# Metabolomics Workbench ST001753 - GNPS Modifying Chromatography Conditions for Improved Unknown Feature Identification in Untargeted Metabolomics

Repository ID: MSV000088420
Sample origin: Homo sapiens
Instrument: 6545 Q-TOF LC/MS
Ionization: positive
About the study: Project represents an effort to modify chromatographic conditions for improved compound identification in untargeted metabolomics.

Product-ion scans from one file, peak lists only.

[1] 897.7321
158.960(1)  362.922(1)  783.886(1)  897.728(100)

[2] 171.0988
52.947(30)  55.053(26)  87.982(14)  93.964(5)  94.960(46)  96.936(33)  97.062(47)  98.973(100)  110.968(56)  156.075(38)

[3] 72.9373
41.038(12)  44.049(2)  45.034(37)  45.184(7)  55.934(47)  58.066(10)  72.937(100)

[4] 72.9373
40.021(4)  41.040(66)  42.034(25)  44.012(7)  44.049(23)  45.033(39)  45.234(5)  46.064(18)  55.934(88)  72.936(100)

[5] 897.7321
227.198(1)  669.814(1)  897.730(100)

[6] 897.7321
797.479(1)  871.357(1)  897.727(100)

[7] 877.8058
576.505(4)  577.518(54)  578.521(100)  579.524(7)  603.534(22)  604.537(64)  877.803(50)

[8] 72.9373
41.039(11)  42.035(8)  43.019(16)  44.050(50)  45.033(37)  46.065(12)  55.053(3)  55.935(60)  72.937(100)

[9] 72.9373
41.038(9)  43.018(12)  45.034(84)  55.935(44)  72.937(100)

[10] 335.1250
91.052(4)  147.089(24)  219.172(10)  237.045(2)  252.080(9)  256.860(20)  274.177(3)  303.227(2)  315.153(11)  335.122(100)

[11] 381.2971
69.069(41)  69.094(4)  80.946(7)  90.977(31)  91.001(3)  122.069(37)  137.131(3)  147.080(17)  161.129(10)  170.993(59)  173.091(28)  215.029(18)  217.125(14)  239.172(3)  247.088(8)  286.814(22)  316.975(9)  317.173(30)  345.162(36)  349.154(36)  381.297(100)

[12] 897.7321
226.948(1)  430.903(1)  608.873(1)  829.543(1)  864.029(1)  864.437(1)  897.729(100)

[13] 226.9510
43.054(5)  46.987(9)  72.082(12)  77.041(5)  90.976(100)  158.963(10)  167.019(11)

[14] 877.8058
95.085(6)  576.501(5)  577.521(55)  578.520(100)  579.526(8)  603.533(32)  604.536(68)  605.537(4)  860.776(4)  877.802(64)

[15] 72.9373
41.038(35)  43.037(5)  44.050(18)  44.591(5)  45.034(77)  55.054(13)  55.934(85)  72.937(100)

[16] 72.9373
43.017(11)  44.050(37)  45.034(39)  55.934(100)  58.041(7)  72.937(69)

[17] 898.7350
184.074(1)  226.950(1)  362.199(1)  607.509(2)  648.158(1)  695.456(1)  704.766(1)  737.495(1)  785.618(1)  807.791(1)  830.565(3)  862.601(2)  898.733(100)

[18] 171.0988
43.054(7)  53.939(28)  70.939(18)  93.973(56)  96.936(44)  97.938(100)

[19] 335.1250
64.975(1)  88.978(10)  90.976(16)  91.013(1)  219.139(13)  219.195(1)  228.983(12)  277.135(7)  335.123(100)

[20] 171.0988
51.939(36)  52.947(36)  68.935(14)  79.951(50)  94.978(100)  95.012(4)  96.940(63)  97.940(46)  112.969(12)  137.962(35)

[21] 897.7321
200.952(1)  226.948(1)  373.063(2)  439.376(2)  626.361(1)  758.802(1)  863.502(2)  863.937(1)  864.008(1)  897.730(100)

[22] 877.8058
265.240(7)  550.469(4)  575.501(8)  576.505(16)  577.517(68)  578.521(100)  579.523(13)  580.539(6)  603.533(41)  604.537(68)  605.539(7)  860.773(5)  877.800(79)

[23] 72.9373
42.034(9)  43.018(13)  43.035(6)  44.050(100)  45.033(59)  45.051(21)  55.935(78)  72.937(88)

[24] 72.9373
41.039(20)  43.016(5)  44.049(15)  45.033(51)  46.067(21)  46.271(4)  55.934(100)  70.065(9)  72.937(70)

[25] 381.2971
55.017(24)  61.038(20)  71.086(9)  89.115(5)  90.090(1)  91.050(10)  137.129(11)  197.128(16)  215.137(20)  225.213(17)  291.790(13)  307.140(11)  321.788(4)  381.299(100)

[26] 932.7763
74.096(15)  100.114(2)  158.963(1)  226.949(2)  260.245(5)  298.973(1)  524.795(3)  524.835(2)  534.873(5)  540.887(1)  593.759(1)  593.844(1)  660.756(2)  717.312(1)  780.640(1)  796.778(1)  825.811(1)  880.018(1)  899.601(1)  910.513(1)  928.484(1)  932.773(100)

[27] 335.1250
85.064(9)  90.977(13)  123.084(6)  159.024(16)  163.112(19)  179.065(14)  179.139(18)  227.888(5)  256.869(22)  259.000(23)  273.076(5)  282.151(4)  289.122(4)  303.136(3)  303.227(6)  335.128(100)

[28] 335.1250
88.978(18)  91.053(16)  171.021(10)  177.150(14)  177.180(2)  202.894(22)  227.044(2)  227.882(5)  228.086(10)  256.862(6)  267.925(18)  269.265(41)  303.227(9)  335.123(100)

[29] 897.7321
226.950(2)  362.920(1)  483.879(2)  497.785(3)  548.827(2)  599.501(1)  601.328(1)  625.838(1)  672.971(1)  692.742(1)  693.522(1)  693.829(1)  829.550(1)  830.553(2)  830.838(1)  893.691(2)  895.746(1)  897.730(100)

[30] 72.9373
41.038(10)  43.000(7)  44.049(8)  45.034(51)  45.052(9)  55.934(55)  72.938(100)
